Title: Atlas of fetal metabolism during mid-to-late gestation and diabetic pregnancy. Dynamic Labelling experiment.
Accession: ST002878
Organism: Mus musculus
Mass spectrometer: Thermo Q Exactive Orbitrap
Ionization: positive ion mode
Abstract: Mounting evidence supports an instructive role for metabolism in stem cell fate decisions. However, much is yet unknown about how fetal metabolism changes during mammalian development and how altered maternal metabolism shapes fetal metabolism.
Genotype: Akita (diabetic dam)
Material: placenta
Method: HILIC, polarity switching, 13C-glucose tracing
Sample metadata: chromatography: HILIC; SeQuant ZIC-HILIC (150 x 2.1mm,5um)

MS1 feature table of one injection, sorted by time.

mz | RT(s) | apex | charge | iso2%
300.2002 | 79 | 1.8e3 | - | -
280.1613 | 79 | 1.8e3 | - | -
264.1581 | 79 | 1.6e3 | - | -
144.0651 | 83 | 2.3e3 | - | -
467.9855 | 86 | 3.8e3 | - | -
402.0141 | 86 | 3.3e3 | - | -
112.1168 | 93 | 4.1e4 | - | -
339.2880 | 96 | 7.7e4 | - | -
383.2161 | 96 | 4.5e4 | - | -
136.0212 | 96 | 3.5e4 | - | -
400.2425 | 96 | 2.5e4 | - | -
261.1201 | 96 | 1.8e4 | - | -
209.0681 | 96 | 1.6e4 | - | -
144.9926 | 96 | 1.2e4 | - | -
216.0657 | 96 | 1.2e4 | - | -
237.1951 | 96 | 1.1e4 | - | -
752.5563 | 102 | 7.2e4 | - | -
797.5836 | 111 | 7.3e4 | - | -
744.5511 | 111 | 7.2e4 | - | -
217.1064 | 117 | 7.1e4 | - | -
731.6031 | 117 | 6.3e4 | - | -
813.6794 | 117 | 6.1e4 | - | -
84.5083 | 117 | 6.1e4 | - | -
746.5658 | 117 | 5.2e4 | - | -
81.6177 | 117 | 4.1e4 | - | -
383.2166 | 120 | 6.9e4 | - | -
172.0964 | 120 | 4.8e4 | - | -
154.0858 | 120 | 4.6e4 | - | -
365.2055 | 120 | 4.3e4 | - | -
314.1486 | 120 | 4.1e4 | - | -
276.1947 | 123 | 5.1e4 | - | -
313.1745 | 123 | 4.2e4 | - | -
136.0754 | 123 | 3.9e4 | - | -
83.0859 | 123 | 3.5e4 | - | -
144.1015 | 123 | 3.3e4 | - | -
126.0912 | 123 | 2.4e4 | - | -
237.1952 | 123 | 2.2e4 | - | -
193.0942 | 126 | 7.8e4 | - | -
189.1229 | 126 | 7.2e4 | - | -
160.1328 | 126 | 6.9e4 | - | -
192.0684 | 126 | 6.0e4 | - | -
198.0756 | 126 | 5.9e4 | - | -
190.0493 | 126 | 5.8e4 | - | -
124.1119 | 126 | 5.8e4 | - | -
190.1069 | 126 | 5.6e4 | - | -
138.1273 | 126 | 3.7e4 | - | -
358.2575 | 126 | 3.6e4 | - | -
150.0579 | 126 | 3.0e4 | - | -
213.0936 | 126 | 2.9e4 | - | -
195.1223 | 126 | 2.8e4 | - | -
158.0808 | 126 | 2.7e4 | - | -
212.0903 | 129 | 6.4e4 | - | -
274.9092 | 129 | 5.1e4 | - | -
90.0916 | 129 | 4.4e4 | - | -
202.1796 | 129 | 4.3e4 | - | -
212.0863 | 129 | 4.3e4 | - | -
141.1131 | 129 | 3.7e4 | - | -
168.9455 | 129 | 3.7e4 | - | -
322.2703 | 129 | 3.4e4 | - | -
212.0323 | 129 | 3.1e4 | - | -
194.1175 | 129 | 2.7e4 | - | -
292.8751 | 129 | 2.6e4 | - | -
233.0912 | 129 | 1.9e4 | - | -
332.8674 | 129 | 1.6e4 | - | -
111.0553 | 129 | 1.5e4 | - | -
146.0596 | 132 | 3.4e4 | - | -
226.9038 | 132 | 1.6e4 | - | -
255.1444 | 132 | 1.6e4 | - | -
258.1690 | 136 | 7.5e4 | 1 | -
198.0520 | 136 | 3.2e4 | - | -
292.0343 | 136 | 1.3e4 | - | -
303.1984 | 136 | 1.2e4 | - | -
283.2371 | 136 | 1.2e4 | - | -
284.8623 | 136 | 7.4e3 | - | -
211.1687 | 136 | 4.6e3 | - | -
208.1537 | 139 | 6.8e4 | - | -
134.0808 | 139 | 2.0e4 | - | -
204.0320 | 139 | 1.8e4 | - | -
112.0506 | 139 | 1.3e4 | - | -
122.0810 | 139 | 7.5e3 | - | -
117.1021 | 139 | 5.8e3 | - | -
169.0593 | 142 | 9.5e3 | - | -
222.1215 | 142 | 9.0e3 | - | -
174.0757 | 142 | 8.0e3 | - | -
127.0862 | 142 | 7.6e3 | - | -
143.0811 | 142 | 7.4e3 | - | -
203.1102 | 142 | 4.8e3 | - | -
144.9817 | 146 | 6.3e4 | - | -
136.0614 | 146 | 4.2e4 | - | -
146.9799 | 146 | 2.7e4 | - | -
121.9661 | 146 | 9.6e3 | - | -
244.9317 | 146 | 7.3e3 | - | -
146.0808 | 146 | 6.1e3 | - | -
124.0867 | 149 | 3.5e4 | - | -
161.0915 | 149 | 1.4e4 | - | -
220.1319 | 149 | 1.3e4 | - | -
120.0651 | 149 | 1.3e4 | - | -
183.0735 | 149 | 7.2e3 | - | -
130.0860 | 153 | 5.1e4 | - | -
125.0705 | 153 | 3.1e4 | - | -
112.1077 | 153 | 2.9e4 | - | -
420.3170 | 153 | 5.6e3 | - | -
123.0491 | 156 | 7.6e4 | - | -
127.0499 | 156 | 6.3e4 | - | -
221.1689 | 156 | 3.4e4 | 2 | -
123.0480 | 156 | 2.9e4 | - | -
302.3042 | 156 | 1.9e4 | - | -
287.0602 | 156 | 7.5e3 | - | -
168.1015 | 156 | 5.3e3 | - | -
103.9557 | 156 | 5.2e3 | - | -
79.0415 | 159 | 2.8e4 | - | -
119.0602 | 159 | 2.7e4 | - | -
80.0497 | 159 | 2.4e4 | - | -
96.0446 | 159 | 1.6e4 | - | -
175.0472 | 159 | 1.6e4 | - | -
170.0919 | 159 | 1.6e4 | - | -
130.9574 | 159 | 7.1e3 | - | -
112.1243 | 159 | 6.6e3 | - | -
112.1146 | 163 | 6.5e4 | - | -
112.1161 | 163 | 4.1e4 | - | -
154.0493 | 163 | 3.7e4 | - | -
112.1169 | 163 | 3.5e4 | - | -
136.0387 | 163 | 3.5e4 | - | -
123.0638 | 163 | 3.1e4 | - | -
405.1978 | 163 | 2.1e4 | - | -
125.1071 | 163 | 2.0e4 | - | -
113.1091 | 163 | 1.9e4 | - | -
112.1182 | 163 | 1.6e4 | - | -
114.1276 | 163 | 7.1e3 | - | -
97.0398 | 163 | 6.8e3 | - | -
370.2321 | 163 | 6.5e3 | - | -
117.0657 | 163 | 6.1e3 | - | -
108.0445 | 163 | 5.6e3 | - | -
103.0866 | 163 | 3.7e3 | - | -
112.1080 | 166 | 3.7e4 | - | -
123.0394 | 166 | 2.4e4 | - | -
206.0806 | 166 | 1.8e4 | - | -
123.0446 | 166 | 1.6e4 | - | -
123.0681 | 166 | 1.5e4 | - | -
318.2990 | 166 | 1.1e4 | - | -
122.0600 | 166 | 7.8e3 | - | -
110.0714 | 166 | 7.2e3 | - | -
446.8444 | 166 | 7.2e3 | - | -
335.1949 | 166 | 6.1e3 | - | -
96.0794 | 166 | 3.4e3 | - | -
187.0959 | 169 | 5.9e3 | - | -
357.9878 | 169 | 5.9e3 | - | -
147.0759 | 173 | 1.2e4 | - | -
250.0924 | 173 | 6.6e3 | - | -
226.0888 | 173 | 5.3e3 | - | -
105.1105 | 173 | 3.8e3 | - | -
191.0479 | 176 | 7.4e4 | 1 | -
150.0545 | 176 | 7.0e4 | - | -
234.9169 | 176 | 6.8e4 | - | -
340.8806 | 176 | 2.5e4 | - | -
124.0390 | 176 | 1.9e4 | - | -
280.1532 | 176 | 1.5e4 | - | -
380.8729 | 176 | 1.1e4 | - | -
254.1164 | 176 | 1.1e4 | - | -
296.0504 | 176 | 1.1e4 | - | -
208.1328 | 176 | 5.1e3 | - | -
318.8988 | 176 | 4.9e3 | - | -
196.0798 | 176 | 4.6e3 | - | -
152.0701 | 176 | 4.3e3 | - | -
142.0859 | 180 | 6.9e4 | 1 | -
88.0218 | 180 | 6.0e4 | - | -
266.1376 | 180 | 4.6e4 | 1 | -
90.0552 | 180 | 3.9e4 | - | -
132.0652 | 180 | 3.9e4 | - | -
95.0606 | 180 | 2.9e4 | - | -
134.0808 | 180 | 2.1e4 | - | -
184.0963 | 180 | 2.0e4 | - | -
106.0864 | 180 | 1.9e4 | - | -
212.0862 | 180 | 1.9e4 | - | -
182.0555 | 180 | 1.5e4 | - | -
171.0759 | 180 | 1.4e4 | - | -
266.9136 | 180 | 1.0e4 | - | -
248.1272 | 180 | 9.5e3 | - | -
192.0860 | 180 | 9.4e3 | - | -
300.1796 | 180 | 8.5e3 | - | -
178.0528 | 180 | 7.5e3 | - | -
174.0755 | 180 | 6.3e3 | - | -
346.2206 | 180 | 5.7e3 | - | -
144.9925 | 180 | 5.7e3 | - | -
206.0476 | 180 | 5.0e3 | - | -
256.0578 | 180 | 4.7e3 | - | -
356.8544 | 180 | 4.6e3 | - | -
182.0478 | 180 | 4.1e3 | - | -
186.0755 | 180 | 3.9e3 | - | -
126.0548 | 180 | 3.7e3 | - | -
176.0289 | 180 | 3.4e3 | - | -
114.0548 | 183 | 7.6e4 | - | -
202.1067 | 183 | 5.0e4 | 1 | -
120.0806 | 183 | 3.8e4 | - | -
244.1534 | 183 | 3.6e4 | 1 | -
206.1170 | 183 | 1.2e4 | - | -
255.1441 | 183 | 1.1e4 | - | -
246.1134 | 183 | 9.7e3 | - | -
109.0318 | 183 | 8.6e3 | - | -
264.0808 | 183 | 7.1e3 | - | -
